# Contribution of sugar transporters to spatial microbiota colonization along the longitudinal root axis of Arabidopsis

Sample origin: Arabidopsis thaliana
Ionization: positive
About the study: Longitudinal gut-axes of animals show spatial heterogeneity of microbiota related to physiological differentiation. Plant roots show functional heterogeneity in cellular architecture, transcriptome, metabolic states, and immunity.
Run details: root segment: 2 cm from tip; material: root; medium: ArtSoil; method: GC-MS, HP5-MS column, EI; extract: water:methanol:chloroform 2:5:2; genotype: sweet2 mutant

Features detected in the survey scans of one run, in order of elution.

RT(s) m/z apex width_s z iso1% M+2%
359 113.1 5.1e3 2 - - -
359 171.1 4.8e3 2 1 15 16
359 115.0 4.7e3 2 - - -
359 97.1 4.7e3 2 - - -
364 89.0 2.6e3 2 - - -
364 174.0 1.0e4 1 1 15 8
365 228.0 5.1e3 1 1 20 8
366 111.0 1.6e3 2 - - -
366 128.1 5.8e3 2 - - -
366 97.1 5.5e3 2 - - -
366 95.0 2.2e3 2 - - -
367 151.0 9.8e3 1 1 16 -
367 98.1 4.5e3 2 - - -
367 166.0 2.7e3 2 1 20 -
368 70.1 1.5e4 3 - - -
368 84.1 1.4e4 2 - - -
368 99.1 5.8e3 2 - - -
368 83.0 2.9e3 3 - - -
368 68.0 1.7e3 2 - - -
368 113.1 1.1e4 1 1 12 -
368 170.1 2.1e3 1 - - -
368 174.1 7.5e3 1 - - -
369 112.1 6.0e3 2 - - -
369 175.0 1.8e3 2 - - -
369 140.0 3.6e3 2 - - -
369 279.1 1.1e4 1 1 29 25
369 193.0 6.6e3 1 1 22 12
369 189.0 6.3e3 1 - - -
369 176.9 4.1e3 1 1 21 22
369 211.0 2.0e3 1 - - -
369 202.9 1.8e3 1 - - -
369 248.9 1.8e3 1 1 28 -
369 124.0 1.6e3 2 - - -
370 135.0 7.9e3 2 - - -
370 247.0 5.2e3 1 1 26 -
370 91.0 4.1e3 2 - - -
370 263.0 4.1e3 1 1 27 -
370 136.0 3.3e3 2 1 10 -
370 265.0 3.2e3 1 1 26 23
370 145.0 2.9e3 1 - - -
370 103.9 2.5e3 2 - - -
370 205.0 2.1e3 1 - - -
370 187.1 4.2e3 2 1 16 -
370 256.0 2.0e3 1 - - -
371 112.1 2.3e3 2 - - -
372 84.1 5.2e3 2 - - -
372 113.1 5.1e3 2 - - -
372 99.1 2.7e3 2 - - -
372 100.0 2.9e3 3 - - -
372 102.0 6.6e3 1 - - -
372 87.0 5.3e3 2 - - -
372 88.9 4.3e3 2 - - -
372 61.0 4.3e3 2 - - -
372 101.0 8.7e3 1 - - -
372 129.0 5.9e3 2 - - -
372 115.0 5.5e3 2 - - -
372 203.0 4.5e3 1 1 23 -
372 175.0 4.0e3 1 1 19 -
372 93.9 1.6e3 1 - - -
374 128.0 4.3e3 4 - - -
375 174.1 7.6e3 1 - - -
377 221.0 4.2e3 1 1 23 17
377 197.0 2.2e3 1 - - -
377 251.0 2.2e3 1 - - -
377 83.0 2.2e3 1 - - -
378 117.0 1.3e4 2 - - -
378 132.0 6.2e3 2 - - -
378 129.0 3.7e3 2 - - -
378 145.0 2.3e3 1 - - -
378 116.0 1.6e3 2 - - -
380 105.0 5.2e3 2 - - -
380 119.9 2.0e3 2 - - -
381 95.0 1.8e3 2 - - -
381 133.0 1.1e4 2 - - -
381 161.0 8.3e3 1 1 17 10
381 81.0 3.1e3 2 - - -
386 173.1 4.2e3 1 1 20 13
386 129.0 3.5e3 2 - - -
387 160.0 6.6e3 1 1 17 9
387 98.1 4.6e3 1 - - -
387 83.0 3.8e3 2 - - -
387 144.0 3.7e3 2 - - -
387 146.1 3.5e3 3 - - -
387 159.0 1.7e3 1 - - -
387 201.1 1.2e4 2 1 19 6
387 117.0 7.3e3 2 - - -
387 145.0 6.6e3 1 - - -
387 143.0 3.2e3 2 - - -
387 109.0 1.6e3 2 - - -
389 154.0 1.7e3 1 - - -
389 146.1 3.6e3 2 - - -
390 170.0 8.6e3 1 1 14 -
390 120.0 3.2e3 2 1 16 -
391 217.0 3.8e3 1 1 25 10
391 102.0 2.8e3 2 - - -
394 100.0 2.7e3 2 - - -
396 198.0 2.1e3 2 - - -
396 143.0 6.0e3 2 - - -
396 160.1 5.3e3 1 - - -
396 67.0 2.8e3 4 - - -
396 280.0 1.8e3 2 - - -
397 117.0 1.2e4 2 - - -
397 159.1 1.1e4 1 - - -
397 145.1 1.1e4 1 - - -
397 129.0 8.0e3 2 - - -
397 115.0 7.6e3 2 - - -
397 111.0 5.0e3 1 - - -
397 109.1 4.9e3 1 - - -
397 173.1 4.1e3 1 1 21 14
397 144.0 2.1e3 1 - - -
397 157.0 1.6e3 1 1 19 -
397 95.0 2.2e3 2 - - -
397 113.1 1.0e4 2 1 16 -
397 187.1 6.3e3 3 1 20 -
397 70.1 9.3e3 2 - - -
397 99.1 4.0e3 2 - - -
397 98.1 2.5e3 2 - - -
398 84.1 9.7e3 2 - - -
398 112.1 3.2e3 2 - - -
400 244.0 9.6e3 1 1 17 14
400 151.0 4.9e3 1 - - -
400 152.0 2.1e3 1 - - -
400 89.0 3.7e3 2 - - -
400 111.0 2.4e3 2 - - -
400 112.1 3.7e3 2 - - -
400 61.0 3.3e3 2 - - -
400 83.0 3.0e3 2 - - -
401 101.9 3.0e3 2 - - -
401 100.0 9.4e3 2 - - -
401 218.1 8.8e3 1 1 20 12
401 133.0 6.8e3 3 - - -
401 191.1 5.1e3 2 - - -
401 101.2 3.7e3 2 - - -
401 114.0 2.9e3 2 - - -
401 94.9 1.8e3 2 - - -
401 192.0 1.8e3 2 - - -
401 93.9 5.0e3 2 - - -
401 128.0 3.9e3 2 - - -
401 86.0 3.8e3 2 - - -
401 87.9 3.5e3 2 - - -
401 119.0 2.8e3 2 - - -
401 85.1 7.4e3 2 - - -
401 71.1 1.1e4 2 - - -
401 84.1 4.0e3 2 - - -
401 204.0 3.8e3 1 1 19 10
401 113.1 2.6e3 2 - - -
401 99.0 1.5e3 3 - - -
406 85.1 3.4e3 2 - - -
406 71.1 5.2e3 3 - - -
407 155.0 2.9e3 1 1 20 -
409 183.0 1.6e3 2 - - -
410 120.0 2.5e3 2 - - -
410 198.0 2.2e3 1 - - -
410 214.0 7.3e3 2 1 18 4
411 150.9 1.5e3 2 - - -
411 225.0 6.6e3 2 1 26 15
411 240.0 6.6e3 1 1 19 14
411 332.0 4.1e3 2 1 27 14
411 221.1 3.5e3 1 1 25 18
411 278.1 3.4e3 1 - - -
411 88.0 3.1e3 2 - - -
411 155.0 7.0e3 2 1 16 9
411 205.0 3.7e3 1 - - -
411 206.0 1.6e3 1 - - -
412 204.1 1.0e4 1 - - -
412 176.1 6.0e3 1 1 22 11
412 86.0 3.1e3 2 - - -
412 105.0 5.8e3 2 - - -
412 70.1 4.6e3 2 - - -
412 100.0 2.8e3 2 - - -
412 67.0 1.1e4 2 - - -
412 122.1 1.1e4 2 - - -
412 81.0 1.0e4 2 - - -
412 138.1 1.0e4 1 - - -
412 95.1 9.9e3 2 - - -
412 123.1 8.7e3 1 - - -
412 141.1 8.3e3 1 1 12 -
412 80.1 8.1e3 2 - - -
412 71.1 5.4e3 2 - - -
412 68.0 5.4e3 2 - - -
412 111.1 5.3e3 2 - - -
412 112.0 4.9e3 2 - - -
412 108.0 4.7e3 2 - - -
412 101.1 4.0e3 2 - - -
412 140.1 3.9e3 1 - - -
412 121.1 3.2e3 2 - - -
412 91.0 3.0e3 2 - - -
412 114.0 3.0e3 2 - - -
412 113.1 2.9e3 2 - - -
412 109.0 2.7e3 2 - - -
412 65.0 2.4e3 2 - - -
412 96.1 1.5e4 2 - - -
412 124.1 1.2e4 1 1 12 -
412 94.0 7.9e3 2 - - -
412 93.0 5.4e3 2 - - -
412 168.1 1.7e3 2 - - -
415 325.1 5.8e3 1 - - -
415 265.0 2.9e3 2 1 26 -
415 326.1 2.2e3 1 - - -
415 248.9 1.7e3 1 - - -
415 192.9 1.7e3 2 - - -
415 228.0 1.2e4 1 1 10 7
415 129.0 3.4e3 2 - - -
416 96.1 1.4e4 2 - - -
416 124.1 1.2e4 1 - - -
416 81.1 1.1e4 1 - - -
416 122.1 1.0e4 1 - - -
416 138.1 9.8e3 1 - - -
416 67.0 9.5e3 2 - - -
416 95.1 9.1e3 1 - - -
416 68.1 6.1e3 2 - - -
416 112.1 5.3e3 2 - - -
416 108.0 4.8e3 2 - - -
416 105.0 4.0e3 2 - - -
416 101.0 3.8e3 2 - - -
416 140.1 3.7e3 2 - - -
416 121.0 3.3e3 1 - - -
416 65.0 2.2e3 2 - - -
416 123.1 8.3e3 1 - - -
416 141.1 7.9e3 1 - - -
416 94.0 7.4e3 1 - - -
416 80.0 7.2e3 2 - - -
416 111.1 5.1e3 1 - - -
416 93.0 5.0e3 2 - - -
416 136.0 2.2e3 2 - - -
416 168.0 1.8e3 4 - - -
418 113.0 7.5e3 2 - - -
418 251.1 1.0e4 2 1 24 12
419 182.0 2.6e3 2 - - -
419 114.0 3.4e3 2 - - -
419 185.0 3.0e3 2 - - -
419 161.0 2.2e3 2 - - -
419 100.0 2.1e3 3 - - -
419 210.0 9.2e3 2 - - -
419 171.1 7.8e3 2 1 16 -
419 68.0 7.5e3 2 - - -
419 212.1 6.8e3 2 1 20 7
419 109.0 4.3e3 2 - - -
419 220.0 4.1e3 2 - - -
419 99.0 2.8e3 2 - - -
419 120.0 2.6e3 2 - - -
419 112.0 2.6e3 2 - - -
419 143.1 3.9e3 2 - - -
419 156.0 3.3e3 2 - - -
419 195.0 3.1e3 2 - - -
419 206.0 1.9e3 1 - - -
420 190.0 7.8e3 1 - - -
420 219.0 4.6e3 1 - - -
420 102.0 2.5e3 2 - - -
420 175.0 3.0e3 1 1 22 28
420 191.0 2.3e3 2 - - -
420 173.0 2.2e3 1 1 18 -
420 145.0 2.4e3 2 - - -
421 95.0 2.3e3 2 - - -
422 125.0 6.7e3 1 - - -
422 169.0 4.8e3 1 1 20 -
422 225.0 3.1e3 1 - - -
422 221.0 1.9e3 2 - - -
422 205.0 1.7e3 2 - - -
424 92.0 2.0e3 1 - - -
424 150.0 7.4e3 2 - - -
424 136.0 2.4e3 2 - - -
424 151.0 2.1e3 2 - - -
424 121.9 2.0e3 2 - - -
427 199.1 3.4e3 2 1 24 11
427 198.0 2.0e3 2 - - -
427 176.0 1.4e4 1 - - -
427 164.1 1.4e4 2 - - -
427 85.1 1.1e4 3 - - -
427 114.0 8.7e3 1 - - -
427 113.0 8.0e3 2 - - -
427 151.0 7.5e3 2 - - -
427 189.1 7.3e3 2 - - -
427 165.0 5.6e3 2 1 18 -
427 129.0 4.7e3 2 - - -
427 84.0 3.7e3 2 - - -
427 137.0 2.5e3 2 - - -
427 99.0 1.1e4 2 - - -
427 127.9 2.1e3 2 - - -
428 143.0 5.9e3 2 - - -
428 177.0 4.3e3 2 - - -
429 81.0 9.5e3 2 - - -
429 111.1 7.8e3 1 - - -
429 83.0 2.3e3 2 - - -
429 250.9 1.8e3 2 1 27 -
429 170.0 1.8e3 1 - - -
429 154.0 2.5e3 2 - - -
429 248.9 2.2e3 1 - - -
429 339.0 2.2e3 1 1 36 -
429 109.0 1.5e3 2 - - -
429 322.9 1.9e3 1 1 34 -
429 142.0 6.8e3 3 - - -
430 113.1 7.1e3 2 - - -
430 98.0 3.1e3 2 - - -
430 112.0 2.6e3 2 - - -
432 116.0 5.2e3 2 - - -
432 101.0 9.5e3 2 - - -
432 129.0 6.4e3 2 - - -
432 173.0 5.3e3 1 - - -
432 99.0 4.4e3 2 - - -
432 160.0 3.7e3 1 1 19 -
433 111.0 2.4e3 2 - - -
436 86.1 1.4e4 2 - - -
436 165.0 2.6e3 2 - - -
437 267.0 5.6e3 2 - - -
437 152.1 4.2e3 2 - - -
437 167.0 1.6e3 2 - - -
437 355.1 7.0e3 1 1 35 24
437 267.9 1.8e3 1 - - -
439 71.1 9.9e3 2 - - -
439 85.1 7.5e3 2 - - -
439 99.1 3.1e3 2 - - -
440 191.0 2.1e3 2 - - -
442 201.0 2.2e3 1 1 16 -
443 129.0 2.5e3 2 - - -
443 145.0 1.9e3 2 - - -
443 117.0 9.7e3 2 - - -
443 132.0 4.6e3 2 - - -
443 95.0 1.9e3 2 - - -
444 210.0 2.2e3 2 - - -
444 128.0 2.4e3 2 - - -
445 267.0 4.6e3 1 1 21 15
445 355.0 3.7e3 1 1 39 29
446 115.0 3.2e3 2 - - -
446 159.0 2.8e3 2 - - -
446 188.0 4.9e3 1 1 21 9
446 216.0 4.1e3 2 - - -
446 179.0 1.9e3 3 - - -
446 114.0 2.6e3 1 - - -
447 165.0 6.8e3 2 1 20 -
447 106.0 4.6e3 2 - - -
447 195.0 2.8e3 1 1 23 -
448 178.0 2.2e3 1 - - -
450 89.0 4.1e3 2 - - -
450 189.0 3.0e3 2 1 21 -
451 70.1 8.2e3 3 - - -
451 86.1 9.4e3 2 - - -
451 249.0 6.6e3 1 1 27 -
451 191.0 3.4e3 2 - - -
451 207.0 1.2e4 2 1 24 15
451 265.0 1.1e4 1 1 30 28
451 251.0 3.1e3 1 1 24 -
451 188.1 2.0e3 2 - - -
451 192.9 2.0e3 2 1 23 -
451 285.0 1.7e3 1 - - -
451 187.1 5.7e3 2 - - -
452 355.0 1.7e3 2 1 35 -
453 97.1 4.7e3 2 - - -
453 81.0 1.6e3 2 - - -
453 68.0 3.5e3 1 - - -
453 124.1 1.8e3 2 - - -
453 95.0 1.7e3 2 - - -
453 109.1 2.8e3 1 - - -
453 82.0 2.2e3 2 - - -
453 133.0 6.7e3 2 - - -
453 194.9 2.2e3 2 - - -
453 163.0 6.6e3 1 1 19 22
453 211.0 5.2e3 1 1 15 12
453 135.0 3.5e3 2 - - -
454 256.0 3.8e3 2 1 28 -
455 168.0 1.6e3 2 - - -
455 166.0 2.5e3 2 - - -
456 151.0 4.4e3 1 1 15 -
458 184.0 1.1e4 2 1 15 6
458 241.0 1.9e3 2 1 16 -
460 266.9 1.7e3 2 - - -
460 86.0 1.4e4 1 - - -
460 101.0 6.2e3 2 - - -
460 105.0 4.8e3 2 - - -
460 88.0 4.1e3 2 - - -
460 87.0 2.7e3 2 - - -
460 173.0 2.2e3 2 - - -
460 204.0 1.8e3 1 - - -
460 174.0 1.6e3 1 - - -
460 355.0 1.6e3 1 - - -
460 191.1 1.4e4 1 1 21 12
460 146.1 1.4e4 1 - - -
460 119.1 1.4e4 1 1 14 6
460 104.0 8.9e3 1 - - -
460 99.0 8.7e3 2 - - -
460 100.0 7.7e3 1 - - -
460 171.0 6.3e3 1 - - -
460 162.0 6.0e3 1 - - -
460 116.0 5.0e3 2 - - -
460 61.0 3.9e3 2 - - -
460 189.0 3.1e3 1 - - -
460 115.0 2.9e3 2 - - -
460 172.1 2.5e3 2 - - -
460 176.0 2.3e3 2 - - -
460 190.0 1.9e3 1 - - -
460 157.0 1.9e3 2 - - -
461 225.0 1.9e3 1 - - -
461 211.0 1.1e4 1 1 16 8
461 187.0 3.1e3 2 - - -
461 143.1 6.3e3 2 - - -
461 253.0 5.2e3 1 1 20 -
461 226.9 2.4e3 2 1 21 -
463 216.0 2.5e3 2 1 19 -
463 188.0 2.0e3 2 - - -
464 113.1 1.5e4 1 1 12 -
